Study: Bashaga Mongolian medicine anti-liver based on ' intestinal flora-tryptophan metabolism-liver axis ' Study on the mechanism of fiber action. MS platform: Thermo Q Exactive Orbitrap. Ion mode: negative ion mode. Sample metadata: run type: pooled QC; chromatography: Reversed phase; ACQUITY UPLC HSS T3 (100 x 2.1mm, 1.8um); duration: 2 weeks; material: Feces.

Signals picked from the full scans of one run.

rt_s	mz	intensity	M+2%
357	383.1899	3.8e4	-
357	551.2675	3.3e4	-
357	241.8859	3.1e4	-
357	337.2383	2.6e4	-
357	306.8686	2.6e4	-
357	225.8969	2.5e4	-
357	211.9206	2.5e4	-
359	596.3228	4.8e5	9
359	265.2172	2.1e5	-
359	469.2960	1.2e5	-
359	474.2628	9.3e4	-
359	465.3218	6.6e4	-
359	511.2736	5.5e4	-
359	659.3177	4.1e4	-
359	113.0231	2.8e4	-
361	523.3098	1.5e5	-
361	538.1877	1.2e5	-
361	523.2402	9.8e4	-
361	283.1913	9.0e4	-
361	411.1475	8.5e4	-
361	363.2179	7.4e4	-
361	554.7182	6.7e4	-
361	498.7839	6.4e4	-
361	408.7885	5.8e4	-
361	379.2107	5.7e4	-
361	405.2312	5.5e4	-
361	191.9278	3.1e4	-
361	100.9521	3.1e4	-
361	527.2678	2.9e4	-
361	138.9057	2.9e4	-
361	474.0613	2.5e4	-
361	511.3635	2.5e4	-
361	234.1576	2.4e4	-
363	485.3273	3.2e5	-
363	387.2540	2.5e5	-
363	433.2594	2.1e5	-
363	388.3068	1.8e5	-
363	562.3149	1.7e5	-
363	280.8685	4.4e4	-
363	326.8300	4.0e4	-
363	339.2540	3.3e4	-
363	375.2201	2.9e4	-
365	377.2098	9.7e4	-
365	445.2958	9.0e4	-
365	475.3430	7.2e4	-
365	281.1323	3.4e4	-
367	217.8652	3.9e4	-
367	232.8583	3.6e4	-
367	360.7148	2.9e4	-
367	404.8457	2.6e4	-
367	116.0241	2.4e4	-
370	621.4005	2.1e5	-
370	447.3117	1.9e5	-
370	459.3118	1.7e5	-
370	468.2365	1.4e5	-
370	408.2519	1.4e5	-
370	215.1647	1.2e5	-
370	413.1634	1.1e5	-
370	331.1915	1.0e5	-
370	381.2258	9.5e4	-
370	503.3376	8.8e4	-
370	191.1069	6.5e4	-
370	395.2104	5.3e4	-
370	438.1029	4.7e4	-
370	252.9161	3.3e4	-
370	339.2174	2.4e4	-
370	151.0390	2.3e4	-
370	653.4271	2.3e4	-
372	455.3166	3.2e5	-
372	455.2474	2.6e5	20
372	176.8360	1.6e5	-
372	639.4473	1.0e5	-
372	287.2229	8.8e4	-
372	467.2474	8.0e4	-
372	489.1948	6.4e4	-
372	221.8419	6.1e4	-
372	476.0767	5.9e4	-
372	474.0796	5.8e4	-
372	467.3139	5.5e4	-
372	157.8619	5.2e4	-
372	251.2014	3.8e4	-
372	259.8773	2.8e4	-
372	138.0185	2.7e4	-
372	205.9226	2.7e4	-
374	102.9474	4.0e5	-
374	618.1735	1.8e5	-
374	603.2618	1.6e5	20
374	155.8645	1.5e5	-
374	484.3026	1.4e5	-
374	309.2070	1.3e5	-
374	203.7984	9.4e4	-
374	537.3251	8.0e4	-
374	389.1999	7.6e4	-
374	307.1915	4.6e4	-
374	241.7577	4.5e4	-
374	950.5798	3.9e4	-
376	877.5313	4.4e5	-
376	525.3196	2.4e5	-
376	301.2384	1.1e5	-
376	477.3586	9.8e4	-
376	469.2958	9.0e4	-
376	266.1032	8.7e4	-
376	112.9980	8.3e4	-
376	496.2212	7.2e4	-
376	557.2566	6.3e4	-
376	145.9297	5.4e4	-
376	518.2496	3.9e4	-
376	513.3429	3.5e4	-
376	436.2780	3.2e4	-
378	505.3538	3.5e5	-
378	144.9223	2.8e5	-
378	620.1904	2.0e5	-
378	622.1875	1.8e5	-
378	538.3144	1.5e5	-
378	149.9934	1.4e5	-
378	507.3323	1.2e5	-
378	584.2126	9.5e4	-
378	411.2154	7.0e4	-
378	425.2906	6.9e4	-
378	449.2909	5.2e4	-
378	624.1836	4.3e4	-
378	145.9407	3.6e4	-
378	248.9217	3.6e4	-
378	182.8958	3.5e4	-
378	149.0233	3.3e4	-
378	535.2396	3.0e4	-
378	328.0522	2.8e4	-
378	237.0612	2.8e4	-
378	469.3165	2.6e4	-
380	759.4316	3.0e5	-
380	467.2779	1.5e5	-
380	487.3427	1.4e5	-
380	497.2941	1.1e5	-
380	482.2522	9.4e4	-
380	584.3205	8.8e4	-
380	338.8589	6.5e4	-
380	341.8361	5.1e4	-
380	299.8241	4.0e4	-
380	523.2724	2.9e4	-
380	234.8554	2.3e4	-
383	445.2961	1.5e5	-
383	621.4003	9.5e4	-
383	391.2160	8.8e4	-
383	275.9059	2.8e4	-
385	109.5654	5.8e4	-
387	899.5130	2.1e5	-
387	581.1689	2.0e5	-
387	241.2163	2.0e5	-
387	493.3537	1.4e5	-
387	537.2893	1.3e5	-
387	555.1765	1.3e5	-
387	606.1735	1.2e5	-
387	496.2211	1.1e5	-
387	684.1171	1.1e5	-
387	574.2372	7.9e4	-
387	584.1923	6.9e4	-
387	528.1582	6.2e4	-
387	536.1922	6.1e4	-
387	578.1802	5.2e4	-
387	550.2392	4.7e4	-
387	311.1686	4.7e4	-
387	591.2271	4.5e4	-
387	576.2029	4.1e4	-
387	192.9319	3.1e4	-
389	224.8263	5.1e5	-
389	222.8293	5.1e5	-
389	641.4631	4.3e5	10
389	323.2226	3.0e5	-
389	103.9189	2.6e5	-
389	473.3634	2.5e5	-
389	345.2103	2.4e5	-
389	255.8218	2.3e5	-
389	226.8235	1.8e5	-
389	515.3046	1.7e5	-
389	249.1493	1.3e5	-
389	193.9099	1.3e5	-
389	448.0873	1.2e5	-
389	489.3587	9.1e4	-
389	342.8439	8.8e4	-
389	511.2736	8.2e4	-
389	249.8487	7.7e4	-
389	501.3220	7.4e4	-
389	259.8161	5.9e4	-
389	579.1900	5.8e4	-
389	180.8302	5.5e4	-
389	443.2803	5.5e4	-
389	539.3587	5.4e4	-
389	517.3163	5.3e4	-
389	685.3636	4.9e4	-
389	636.2022	4.7e4	-
389	120.8975	4.7e4	-
389	387.2207	4.0e4	-
389	322.8508	4.0e4	-
389	279.8609	3.9e4	-
389	525.2880	3.2e4	-
391	415.2701	2.2e5	-
391	614.3304	1.6e5	-
391	723.3801	1.5e5	-
391	106.0397	1.5e5	-
391	333.2071	1.0e5	-
391	549.3437	6.0e4	-
391	475.3060	5.2e4	-
391	192.9280	4.7e4	-
391	499.3094	3.8e4	-
394	245.8945	3.8e5	-
394	453.3009	3.5e5	-
394	297.7328	8.5e4	-
394	353.8485	8.4e4	-
394	370.8388	6.2e4	-
394	359.2233	4.3e4	-
396	285.2070	5.0e5	-
396	588.3303	3.2e5	-
396	485.3272	2.9e5	-
396	309.2070	2.8e5	-
396	655.3463	1.2e5	-
396	219.8449	1.1e5	-
396	513.2888	3.8e4	-
398	554.1236	4.3e5	-
398	523.3096	4.2e5	-
398	552.1266	3.5e5	-
398	193.8148	3.4e5	-
398	457.3323	3.0e5	-
398	449.3272	2.8e5	-
398	536.2066	2.3e5	-
398	135.8936	2.2e5	-
398	337.2051	1.6e5	-
398	265.2173	1.5e5	-
398	524.2776	1.0e5	-
398	735.4441	6.8e4	-
398	620.1713	6.5e4	-
398	134.8957	3.8e4	-
400	434.2674	4.0e5	-
400	516.1497	4.0e5	-
400	375.1788	3.5e5	-
400	407.1163	3.5e5	-
400	500.2782	3.3e5	-
400	390.1140	2.9e5	-
400	643.3227	2.8e5	-
400	489.2148	2.8e5	-
400	537.2149	2.6e5	-
400	518.1465	2.2e5	-
400	508.1996	2.0e5	-
400	559.1970	1.8e5	-
400	527.2600	1.5e5	-
400	532.2135	1.5e5	-
400	178.8331	1.4e5	-
400	521.2427	1.4e5	-
400	481.1801	1.3e5	-
400	137.8906	7.4e4	-
400	467.3008	4.2e4	-
400	187.0968	2.8e4	-
400	663.4452	2.3e4	-
402	460.0831	1.2e5	-
402	161.8747	2.7e4	-
404	910.6162	5.1e5	-
404	435.2750	4.7e5	-
404	457.2571	3.8e5	-
404	313.2383	3.3e5	-
404	277.1806	2.1e5	-
404	612.3298	1.4e5	-
404	626.3329	1.0e5	-
404	229.1804	8.0e4	-
404	357.2283	5.6e4	-
404	325.1842	5.3e4	-
404	385.2231	5.3e4	-
404	635.4153	4.9e4	-
404	177.8438	4.6e4	-
404	451.3062	4.3e4	-
404	447.2748	3.7e4	-
407	293.2122	2.2e5	-
407	505.3146	7.8e4	-
407	215.8798	6.3e4	-
407	383.2419	5.0e4	-
409	461.3273	3.5e5	-
409	699.3801	3.5e5	-
409	543.2577	9.7e4	-
409	621.4366	7.2e4	-
409	557.2731	5.4e4	-
409	716.3705	5.3e4	-
409	363.2542	3.0e4	-
409	311.1684	2.5e4	-
409	449.2912	2.3e4	-
411	422.2677	3.4e5	-
411	112.9843	1.9e5	-
411	363.2211	9.1e4	-
411	372.3117	6.5e4	-
411	464.2782	5.8e4	-
411	527.3043	5.8e4	-
411	479.3737	4.6e4	-
411	225.8969	3.4e4	-
411	159.8591	3.4e4	-
411	209.9182	3.4e4	-
411	499.3085	2.9e4	-
411	511.3080	2.7e4	-
411	126.8798	2.5e4	-
411	205.9226	2.5e4	-
411	246.8948	2.4e4	-
413	128.0089	3.4e5	-
413	257.8190	1.9e5	-
413	521.2940	1.8e5	-
413	450.2624	1.7e5	-
413	455.2473	1.1e5	-
413	129.9746	9.5e4	-
413	487.3063	8.6e4	-
413	125.8719	7.0e4	-
413	249.8485	6.7e4	-
413	525.2889	6.2e4	-
413	215.8679	5.4e4	-
413	201.9053	4.6e4	-
413	263.8661	4.3e4	-
413	229.9155	4.0e4	-
413	196.9057	3.8e4	-
413	242.8871	3.6e4	-
413	182.8959	3.5e4	-
413	188.9119	3.4e4	-
413	163.8459	3.2e4	-
413	163.9126	3.1e4	-
413	249.8917	3.0e4	-
415	457.3332	4.3e5	-
415	415.2812	4.0e5	-
415	392.2629	2.9e5	-
415	523.3042	2.7e5	-
415	616.1574	1.8e5	-
415	297.7330	1.8e5	-
415	484.2737	1.6e5	-
415	205.8389	1.3e5	-
415	295.7360	1.2e5	-
415	501.3222	1.2e5	-
415	647.3618	8.0e4	-
415	232.8583	6.0e4	-
415	408.7885	4.9e4	-
415	322.8510	4.3e4	-
415	472.8331	4.0e4	-
415	180.8301	3.1e4	-
415	177.0911	2.7e4	-
417	601.2468	3.2e5	-
417	489.3222	1.8e5	-
417	481.2629	1.5e5	-
417	537.3253	1.5e5	-
417	293.2486	1.2e5	-
417	188.8939	1.1e5	-
417	237.1493	1.0e5	-
417	193.9100	1.0e5	-
417	441.3009	1.0e5	-
417	583.3265	9.0e4	-
417	242.8995	8.2e4	-
417	314.8173	6.5e4	-
417	191.9313	5.9e4	-
417	337.2386	5.6e4	-
417	567.2021	4.8e4	-
417	185.8648	4.7e4	-
417	299.8242	4.1e4	-
417	306.8683	4.1e4	-
417	433.2956	3.0e4	-
417	565.3740	3.0e4	-
417	197.9096	3.0e4	-
417	241.8859	2.8e4	-
417	185.9253	2.5e4	-
420	297.8269	1.2e5	-
420	447.3115	1.1e5	-
420	479.3376	9.6e4	-
420	423.2963	8.7e4	-
420	320.8862	6.2e4	-
420	112.9979	5.5e4	-
420	503.3378	4.8e4	-
420	123.0075	4.4e4	-
420	539.3587	4.2e4	-
420	341.8361	4.1e4	-
420	420.8411	4.0e4	-
420	259.8776	3.5e4	-
420	484.7895	3.4e4	-
420	471.3321	3.4e4	-
420	279.8484	2.5e4	-
420	125.8978	2.5e4	-
420	491.3017	2.4e4	-
422	379.2853	1.4e5	-
422	457.2961	6.2e4	-
422	613.3788	3.9e4	-
422	492.7709	3.3e4	-
422	404.8459	3.1e4	-
422	473.2910	3.0e4	-
422	191.9276	2.5e4	-
422	148.9416	2.4e4	-
424	433.3320	3.7e5	-
424	634.2055	3.1e5	-
424	401.0878	2.8e4	-
424	113.0231	2.5e4	-
426	636.2018	2.3e5	-
426	171.0190	1.2e5	-
426	155.8960	5.6e4	-
426	356.0471	5.3e4	-
428	347.2227	3.8e5	-
428	135.8936	2.9e5	-
428	569.1928	2.4e5	-
428	698.1325	2.2e5	-
428	550.2083	2.2e5	-
428	620.1898	2.2e5	-
428	598.2075	1.9e5	-
428	593.2066	1.3e5	-
428	582.2347	1.2e5	-
